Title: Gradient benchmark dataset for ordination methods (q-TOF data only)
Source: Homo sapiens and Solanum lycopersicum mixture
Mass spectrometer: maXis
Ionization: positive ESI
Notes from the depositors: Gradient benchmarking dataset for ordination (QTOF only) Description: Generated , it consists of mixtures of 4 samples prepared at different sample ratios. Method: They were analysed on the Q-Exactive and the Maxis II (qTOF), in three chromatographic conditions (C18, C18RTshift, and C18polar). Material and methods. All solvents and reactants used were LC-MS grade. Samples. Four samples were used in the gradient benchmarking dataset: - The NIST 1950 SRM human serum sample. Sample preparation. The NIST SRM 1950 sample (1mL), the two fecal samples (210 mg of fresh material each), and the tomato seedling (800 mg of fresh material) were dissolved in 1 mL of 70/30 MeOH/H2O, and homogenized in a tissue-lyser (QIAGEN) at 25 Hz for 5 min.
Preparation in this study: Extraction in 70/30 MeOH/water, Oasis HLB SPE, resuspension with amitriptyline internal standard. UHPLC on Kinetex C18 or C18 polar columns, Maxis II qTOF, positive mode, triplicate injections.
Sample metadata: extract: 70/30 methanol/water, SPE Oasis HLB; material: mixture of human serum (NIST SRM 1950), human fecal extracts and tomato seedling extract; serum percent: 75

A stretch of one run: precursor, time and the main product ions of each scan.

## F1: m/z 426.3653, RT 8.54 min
Abundant: 85.0298
Less abundant: 95.0890; 97.1044; 121.1023; 135.1177; 144.1032; 145.1063; 163.1515; 167.1428; 184.0737; 265.2534; 297.2059; 311.2216; 317.1835; 324.3234; 325.3274; 335.1924; 367.2922

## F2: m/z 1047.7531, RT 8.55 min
Abundant: 524.3705
Less abundant: 104.1082; 184.0752; 525.3745
Low abundance: 506.3542; 507.3596; 526.3745

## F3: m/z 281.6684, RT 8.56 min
Abundant: 184.0738; 190.9638; 216.9795
Less abundant: 104.1070; 112.9892; 125.0031; 131.0040; 136.9319; 149.0122; 154.9425; 163.0236; 166.0646; 172.9519; 198.9700; 228.9785; 246.9904; 254.9952; 258.0445

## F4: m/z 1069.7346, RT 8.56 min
Abundant: 104.1084; 487.2820; 546.3521
Less abundant: 488.2837; 524.3683; 547.3563
Low abundance: 86.0980; 105.1131; 184.0733; 299.1049; 487.1770; 487.2080; 489.2932; 525.3733; 546.2074; 546.2487; 548.3648; 832.5366

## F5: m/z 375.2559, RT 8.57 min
Abundant: 249.1119
Less abundant: 157.0658; 171.0185

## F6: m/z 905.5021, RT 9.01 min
Abundant: 905.4912
Less abundant: 339.2804; 681.3397
Low abundance: 627.2814

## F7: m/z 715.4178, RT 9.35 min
Abundant: 465.2015; 491.2571
Less abundant: 184.0812; 466.2119; 492.2754; 622.0309; 683.3032

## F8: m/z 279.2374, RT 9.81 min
Abundant: 95.0868; 109.1033
Less abundant: 79.0549; 81.0728; 91.0546; 105.0692; 107.0866; 108.0905; 110.1058; 117.0644; 121.1016; 123.1223; 131.0905; 133.1040; 135.1187; 145.1063; 147.1162; 223.1698

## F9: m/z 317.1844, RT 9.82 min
Abundant: 95.0886; 109.0981; 146.9965; 165.0076; 179.0258; 189.0476; 201.0376; 257.1096; 315.1559
Less abundant: 91.0579; 110.9775; 137.0293; 203.0671; 217.0751; 239.0983; 245.0958; 279.1369; 297.1418

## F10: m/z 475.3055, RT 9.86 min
Abundant: 251.0477; 307.1104; 363.1723
Less abundant: 252.0476; 308.1123; 364.1743
Low abundance: 183.1100; 307.0562; 309.1083; 335.1944

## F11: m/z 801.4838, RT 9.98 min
Abundant: 801.4779
Less abundant: 184.0741; 333.2050; 491.2605; 492.2642; 551.2845
Low abundance: 307.2256; 467.8286; 538.2469; 552.2947; 717.4264

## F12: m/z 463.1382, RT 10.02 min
Abundant: 223.0644; 225.0435; 299.0631; 300.0632
Less abundant: 167.0593; 207.0355; 224.0560; 226.0473; 227.0422; 267.0003; 281.0498; 282.0481; 283.0303; 285.0122; 301.0585; 355.0734
Low abundance: 169.0325; 299.0087

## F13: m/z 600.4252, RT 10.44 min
Abundant: 145.1036; 157.1020; 159.1179; 165.0920; 185.1329; 203.1462; 221.1541; 233.1546; 303.1971; 352.2391
Less abundant: 119.0872; 133.1023; 143.0883; 171.1192; 183.1169; 197.1337; 209.1342; 286.1930

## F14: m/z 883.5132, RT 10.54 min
Abundant: 883.5052
Less abundant: 627.2596; 743.4326
Low abundance: 303.2370; 659.3486

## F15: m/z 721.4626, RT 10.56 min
Abundant: 207.1398; 281.1749; 335.2600; 541.3839
Less abundant: 129.0692; 145.0994; 147.1167; 149.1349; 161.0987; 161.1339; 171.1178; 184.0753; 189.1275; 261.2223; 282.1782; 336.2615; 542.3910; 543.3862

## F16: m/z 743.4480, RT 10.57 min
Abundant: 465.2106; 519.2922
Less abundant: 121.1071; 147.1167; 148.0788; 184.0748; 211.1593; 247.1272; 261.2179; 452.5468; 466.2203; 520.2997

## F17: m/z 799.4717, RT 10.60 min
Abundant: 491.2629; 492.2660
Less abundant: 293.0492; 331.1891; 493.2730; 539.5179; 549.2564; 550.2783; 713.9346; 743.4668

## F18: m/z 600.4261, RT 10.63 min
Abundant: 119.0863; 121.1031; 133.1026; 145.1024; 157.1030; 159.1175; 165.0925; 171.1181; 173.1342; 183.1174; 185.1332; 195.1184; 197.1335; 203.1437; 209.1333; 221.1541; 233.1544; 255.1744

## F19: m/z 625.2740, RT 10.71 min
Abundant: 622.0291; 623.0324
Less abundant: 477.9890; 540.0060
Low abundance: 331.9560; 393.9700; 415.9746; 455.9856; 475.9949; 541.0107; 558.0161

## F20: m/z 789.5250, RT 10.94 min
Abundant: 184.0765; 335.2564
Less abundant: 93.0667; 131.0869; 135.1193; 185.0791; 219.1736; 230.1504; 259.2018; 267.1580; 275.2018; 276.2035; 277.1208; 336.2629; 609.4519; 786.4982; 786.5955; 787.4911

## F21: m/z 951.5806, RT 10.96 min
Abundant: 219.1760; 275.2014; 335.2580; 349.2357; 609.4510; 610.4568
Less abundant: 159.1211; 221.1748; 247.2045; 257.1897; 276.1949; 314.2767; 336.2617; 337.2621
Low abundance: 133.1048; 203.1448; 220.1760; 259.2068

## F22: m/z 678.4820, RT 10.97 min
Abundant: 184.0739
Less abundant: 185.0790; 508.5076
Low abundance: 509.4999; 678.4818

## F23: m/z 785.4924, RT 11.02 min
Abundant: 184.0750; 785.4832
Less abundant: 185.0769; 491.2601; 492.2685; 535.2848
Low abundance: 135.1199; 275.1951; 307.2208

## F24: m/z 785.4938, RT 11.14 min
Abundant: 184.0746; 491.2621; 535.2850
Less abundant: 147.1162; 185.0798; 317.2027; 333.2412; 335.2578; 491.1928; 492.2637; 536.2853
Low abundance: 86.0945; 133.1038; 244.0840; 307.2264; 493.2744; 609.4607; 623.4278

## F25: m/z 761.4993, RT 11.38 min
Abundant: 184.0753; 219.1780; 307.2300
Less abundant: 91.0580; 110.0679; 117.0710; 159.1189; 179.1420; 185.0786; 201.1676; 245.1777; 273.1826; 275.1997; 308.2365; 349.2376; 581.4222; 582.4193; 683.4300

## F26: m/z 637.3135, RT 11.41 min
Abundant: 337.0226; 393.0856; 525.1791; 581.2413; 582.2455
Less abundant: 147.1211; 239.0478; 469.1147; 526.1859; 552.2725; 583.2557; 637.3058
Low abundance: 83.0494; 283.1100; 338.0261; 394.0884; 470.1192; 553.2833

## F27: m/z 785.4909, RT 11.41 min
Abundant: 184.0756; 783.4651; 785.4850
Less abundant: 315.1929; 491.2675; 507.2565; 508.2577; 519.2875; 533.2725
Low abundance: 113.0590; 127.0353; 185.0808; 307.2293; 316.1992; 335.2551; 336.2661; 492.2695; 507.2152

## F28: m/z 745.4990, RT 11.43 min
Abundant: 231.1748; 305.2126; 583.4356
Less abundant: 95.0847; 133.1037; 135.1176; 145.1011; 147.1177; 159.1186; 173.1344; 184.0802; 213.1628; 277.1907; 335.2595; 491.3865; 565.4291; 584.4393; 585.4508

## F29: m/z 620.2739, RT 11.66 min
Abundant: 477.9896; 540.0063; 558.0166
Less abundant: 289.9456; 290.9284; 331.9542; 351.9619; 353.9561; 393.9720; 413.9774; 415.9726; 455.9889; 457.9837; 475.9951; 541.0081; 561.2503; 562.2554; 593.2758

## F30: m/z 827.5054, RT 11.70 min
Abundant: 827.4938
Less abundant: 331.1922; 519.2941; 520.2928; 549.2635
Low abundance: 91.0439; 109.1051; 184.0755; 219.0868; 244.0535; 497.2961; 520.2592; 566.5471; 665.4319
